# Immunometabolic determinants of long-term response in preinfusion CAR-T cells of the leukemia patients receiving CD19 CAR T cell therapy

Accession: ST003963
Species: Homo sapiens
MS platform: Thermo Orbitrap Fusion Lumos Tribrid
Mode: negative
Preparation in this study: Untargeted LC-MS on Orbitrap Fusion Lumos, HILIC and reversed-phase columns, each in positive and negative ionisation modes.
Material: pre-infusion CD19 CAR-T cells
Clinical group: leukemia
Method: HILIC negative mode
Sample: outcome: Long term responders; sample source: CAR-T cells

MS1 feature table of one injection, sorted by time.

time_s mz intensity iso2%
478 459.089 3.2e4 -
478 557.030 3.1e4 -
478 202.099 1.3e5 -
478 406.109 7.5e4 -
478 178.293 6.6e4 -
478 481.118 3.3e4 -
478 430.120 2.9e4 -
478 402.078 2.7e4 -
479 121.030 2.0e5 -
479 202.046 6.9e4 -
479 242.176 4.6e4 -
480 202.058 2.0e5 -
481 202.090 2.7e5 -
481 257.028 1.4e5 -
481 202.475 1.0e5 -
481 139.001 7.9e4 -
481 202.042 4.2e4 -
481 121.044 2.6e5 -
481 172.036 2.1e5 -
481 145.014 3.0e4 -
481 367.061 2.8e4 -
481 345.079 2.8e4 -
482 245.043 2.9e5 -
482 113.024 1.6e5 -
482 74.025 1.0e5 -
482 156.028 3.6e4 -
482 221.004 3.6e4 -
482 279.010 3.5e4 -
482 72.993 1.8e5 -
482 175.025 1.2e5 -
482 215.017 5.1e4 -
483 124.122 2.9e5 -
483 330.956 2.9e4 -
484 73.029 3.0e5 -
484 115.040 2.2e5 -
484 146.966 1.7e5 -
484 161.009 3.2e4 -
485 453.123 6.1e4 -
485 311.098 6.1e4 -
485 141.022 5.2e4 -
485 162.015 3.5e4 -
485 141.056 2.9e4 -
485 315.873 2.7e4 -
485 349.072 2.4e5 -
485 116.025 2.3e5 -
485 129.056 1.8e5 -
485 91.030 1.5e5 -
485 202.109 5.2e4 -
485 470.828 2.8e4 -
485 157.123 2.8e4 -
485 534.820 2.7e4 -
486 358.975 3.4e4 -
486 253.086 2.7e4 -
486 393.102 2.6e4 -
486 257.960 1.5e5 -
486 295.920 2.9e4 -
487 371.119 2.9e5 -
487 338.964 1.2e5 -
487 254.906 1.1e5 -
487 316.982 1.1e5 -
487 280.997 8.8e4 -
487 372.866 8.7e4 -
487 430.835 8.6e4 22
487 398.931 6.2e4 -
487 352.857 3.0e4 -
488 313.931 2.4e5 -
488 195.051 1.7e5 -
488 143.071 1.3e5 -
488 201.683 9.8e4 -
488 348.078 9.4e4 -
488 394.905 9.2e4 -
488 332.884 9.1e4 -
488 154.966 6.4e4 -
488 356.920 4.1e4 -
488 202.115 3.2e4 -
488 237.950 3.1e4 -
488 416.941 2.9e4 -
488 202.054 7.3e4 -
488 255.075 4.0e4 -
488 536.875 3.1e4 -
489 124.122 3.1e5 -
489 88.004 2.4e5 -
489 350.075 3.5e4 -
489 214.913 3.1e4 -
489 175.025 1.5e5 -
490 103.004 2.2e5 -
490 131.035 2.0e5 -
490 72.993 1.9e5 -
490 174.041 8.8e4 -
490 178.984 8.0e4 -
490 198.991 6.0e4 -
491 119.025 4.7e4 -
491 141.022 4.4e4 -
491 141.023 3.9e4 -
491 246.958 2.9e4 -
491 232.938 2.7e4 -
491 336.935 5.6e4 -
491 117.929 2.9e4 -
492 242.080 2.3e5 -
492 288.909 2.0e5 -
492 316.117 1.7e5 -
492 127.051 1.5e5 -
492 328.959 6.3e4 -
492 355.088 4.4e4 -
492 398.120 2.7e4 -
493 227.065 2.4e5 -
493 457.168 9.3e4 -
493 214.048 8.4e4 -
493 202.042 6.9e4 -
493 397.005 4.4e4 -
493 235.953 3.1e5 -
493 319.027 1.4e5 -
493 268.901 5.9e4 -
493 313.113 4.1e4 -
494 454.872 3.0e4 -
494 436.858 3.3e4 -
495 124.122 2.7e5 -
495 128.035 2.2e5 -
495 274.880 6.0e4 -
495 435.861 5.6e4 -
495 172.965 4.5e4 -
495 159.078 3.0e4 -
495 136.936 2.8e4 -
495 416.887 2.7e4 -
495 375.894 6.2e4 -
495 202.036 5.1e4 -
495 257.015 4.4e4 -
495 346.879 3.6e4 -
496 96.970 2.1e5 -
496 278.000 1.9e5 -
496 286.951 5.2e4 -
496 508.813 3.2e4 -
497 116.025 1.8e5 -
497 250.981 1.6e5 -
497 258.958 1.2e5 -
497 364.889 7.9e4 56
497 287.911 6.9e4 -
497 202.106 6.3e4 -
497 355.978 5.1e4 -
497 416.141 3.1e4 -
497 202.054 1.3e5 -
497 174.041 9.2e4 -
497 391.908 5.2e4 -
498 186.038 6.6e4 -
498 197.994 7.2e4 -
498 516.810 4.4e4 -
498 572.805 2.8e4 -
499 294.888 2.1e5 -
499 314.873 1.1e5 -
499 392.851 7.4e4 -
499 178.294 3.6e4 -
499 295.888 3.6e4 -
499 289.908 3.5e4 -
499 215.017 3.0e4 -
499 221.004 2.8e4 -
499 512.838 2.8e4 -
499 72.993 1.9e5 -
499 476.908 3.1e4 -
500 284.099 2.7e4 -
501 159.066 6.3e4 -
501 156.944 6.2e4 -
501 172.966 4.5e4 -
501 253.086 3.7e4 -
501 142.020 1.6e5 -
502 87.009 2.9e5 -
502 124.122 2.6e5 -
502 138.042 2.7e4 -
502 222.061 2.7e4 -
502 114.020 1.2e5 -
502 221.012 1.2e5 -
502 113.036 9.9e4 -
502 161.009 6.0e4 -
502 213.049 4.9e4 -
502 152.986 4.7e4 -
502 308.099 4.5e4 -
502 177.041 3.6e4 -
502 277.033 3.5e4 -
502 283.029 3.0e4 -
502 305.012 2.6e4 -
502 221.066 2.6e4 -
503 175.025 1.9e5 -
503 101.024 1.8e5 -
503 99.009 1.6e5 -
503 98.025 1.5e5 -
503 257.028 1.4e5 -
503 147.030 1.2e5 -
503 242.052 8.8e4 -
503 125.024 7.8e4 -
503 199.023 6.4e4 -
503 132.030 6.2e4 -
503 225.061 5.5e4 -
503 188.056 4.9e4 -
503 237.062 4.7e4 -
503 159.030 4.7e4 -
503 162.015 4.3e4 -
503 213.001 4.0e4 -
503 157.012 3.8e4 -
503 383.115 3.2e4 -
503 295.005 3.7e4 -
504 97.029 3.5e4 -
504 116.025 1.9e5 -
504 296.051 5.8e4 -
505 124.122 2.6e5 -
506 202.058 2.0e5 -
506 202.477 5.4e4 -
506 232.911 2.9e4 -
506 412.825 4.6e4 -
506 494.828 4.6e4 -
507 374.894 2.6e5 -
507 116.025 2.0e5 -
507 101.024 1.9e5 -
507 91.030 1.4e5 -
507 95.025 1.3e5 -
507 202.048 8.2e4 -
507 202.039 4.6e4 -
507 212.928 4.1e4 -
507 202.112 3.9e4 -
507 458.898 3.2e4 -
507 392.906 2.8e4 -
507 393.850 2.7e4 -
507 213.017 2.7e4 -
507 116.929 2.2e5 -
507 311.902 1.7e5 -
507 155.947 9.2e4 -
507 174.962 7.2e4 -
507 293.945 6.2e4 -
507 294.942 4.8e4 -
508 73.029 2.4e5 -
508 250.994 5.1e4 -
508 376.892 4.3e4 -
508 202.115 2.9e4 -
509 72.993 1.7e5 -
509 200.955 3.0e4 -
509 168.991 1.0e5 -
510 312.899 1.2e5 -
510 371.868 1.1e5 -
510 172.966 3.6e4 -
510 244.960 2.7e4 -
510 209.934 1.1e5 -
510 145.051 1.1e5 -
510 346.879 3.9e4 -
510 237.950 3.4e4 -
510 310.956 3.0e4 -
510 196.903 3.0e4 -
510 304.928 2.7e4 -
511 201.684 9.5e4 -
511 191.056 2.7e4 -
512 115.004 2.6e5 -
512 263.940 1.3e5 -
512 450.041 8.5e4 -
512 288.969 7.5e4 -
512 156.998 7.0e4 -
512 202.031 4.8e4 -
512 89.814 3.8e4 -
512 532.044 3.5e4 -
512 71.014 3.1e4 -
512 195.051 2.9e5 6
512 94.981 2.9e5 -
512 202.061 2.8e5 -
512 171.066 1.0e5 -
512 368.037 1.0e5 -
512 424.033 9.7e4 -
512 202.473 8.7e4 -
512 510.062 5.1e4 -
512 502.010 4.6e4 -
512 175.061 2.8e4 -
513 173.004 7.1e4 -
513 138.971 2.8e4 -
513 112.999 3.0e5 -
513 72.993 1.6e5 -
513 91.030 1.4e5 -
513 99.009 9.9e4 -
513 466.014 8.7e4 -
513 444.033 3.9e4 -
513 201.077 3.4e4 -
514 331.072 9.1e4 -
514 153.991 5.5e4 -
514 215.092 3.9e4 -
514 171.006 3.7e4 -
514 353.053 3.3e4 -
514 548.017 2.7e4 -
514 175.072 2.7e4 -
514 565.948 2.7e4 -
514 263.949 2.7e4 -
515 487.997 3.2e4 -
515 136.991 5.6e4 -
515 130.957 3.9e4 -
516 116.035 1.3e5 -
516 273.891 4.3e4 -
516 378.134 3.1e4 -
516 334.873 1.3e5 -
516 156.001 5.4e4 -
516 416.876 4.6e4 -
516 358.909 3.7e4 -
516 278.932 3.4e4 -
517 121.030 2.1e5 -
517 202.475 1.0e5 -
517 338.898 8.2e4 -
517 178.292 4.7e4 -
517 187.073 4.5e4 -
517 220.971 2.8e4 -
518 134.018 2.8e4 -
519 202.045 1.2e5 -
519 427.014 8.5e4 -
519 173.045 4.7e4 -
519 401.006 4.7e4 -
519 89.814 3.8e4 -
519 156.005 3.7e4 -
519 165.019 1.4e5 -
519 336.898 4.6e4 -
519 405.032 4.2e4 -
519 442.987 3.5e4 -
519 464.969 2.7e4 -
520 345.010 1.5e5 -
520 187.061 3.1e4 -
520 111.020 2.9e5 -
520 282.958 5.0e4 -
520 231.978 3.7e4 -
520 204.087 3.5e4 -
521 103.004 2.1e5 -
521 132.030 5.5e4 -
521 399.144 2.7e4 -
521 288.899 2.6e4 -
521 174.955 2.8e5 -
521 232.975 2.1e5 -
521 72.993 1.8e5 -
521 175.025 1.5e5 -
521 268.942 1.0e5 -
521 257.028 7.8e4 -
521 76.970 7.7e4 -
521 256.896 6.2e4 -
521 274.906 5.3e4 -
521 286.898 4.8e4 -
521 394.840 4.7e4 -
521 224.989 4.4e4 -
521 314.979 4.3e4 -
521 139.001 4.0e4 -
521 267.072 4.0e4 -
521 189.040 3.8e4 -
521 215.017 3.8e4 -
521 147.012 3.2e4 -
521 199.023 3.0e4 -
522 234.976 2.7e5 -
522 217.003 2.4e5 -
522 116.025 2.0e5 -
522 129.056 1.8e5 -
522 236.971 7.7e4 -
522 233.978 6.6e4 -
522 201.026 6.6e4 -
522 214.968 6.4e4 -
522 166.984 5.7e4 -
522 202.048 5.4e4 -
522 211.931 4.6e4 -
522 193.036 4.0e4 -
522 299.007 3.7e4 -
522 172.967 3.2e4 -
522 311.015 3.1e4 -
522 228.160 2.7e4 -
522 299.030 3.2e4 -
524 250.031 1.8e5 -
524 369.022 8.1e4 -
524 157.051 5.2e4 -
524 259.986 3.9e4 -
524 201.114 3.4e4 -
524 266.005 2.0e5 -
524 287.986 1.9e5 -
524 228.049 1.2e5 -
524 309.969 7.5e4 -
524 260.975 6.7e4 -
524 357.104 4.7e4 -
524 376.854 3.3e4 -
524 260.892 3.3e4 -
524 292.912 3.0e4 -
525 198.984 2.6e5 -
525 114.028 2.5e5 -
525 312.891 1.5e5 -
525 456.846 1.5e5 -
525 265.929 9.4e4 -
525 298.931 8.3e4 -
525 554.823 7.1e4 -
525 258.950 6.2e4 -
525 238.911 5.8e4 -
525 195.034 5.5e4 -
525 328.058 5.4e4 -
525 330.902 4.9e4 -
525 166.975 4.4e4 -
525 120.971 4.0e4 -
525 253.924 3.6e4 -
525 98.974 1.1e5 -
525 175.947 1.0e5 -
525 276.895 9.8e4 -
525 315.880 4.9e4 -
525 294.880 4.4e4 -
525 466.802 3.9e4 -
525 259.022 3.0e4 -
526 138.980 7.0e4 -
526 237.902 5.8e4 -
526 392.858 3.9e4 -
526 266.968 3.6e4 -
526 88.988 1.0e5 -
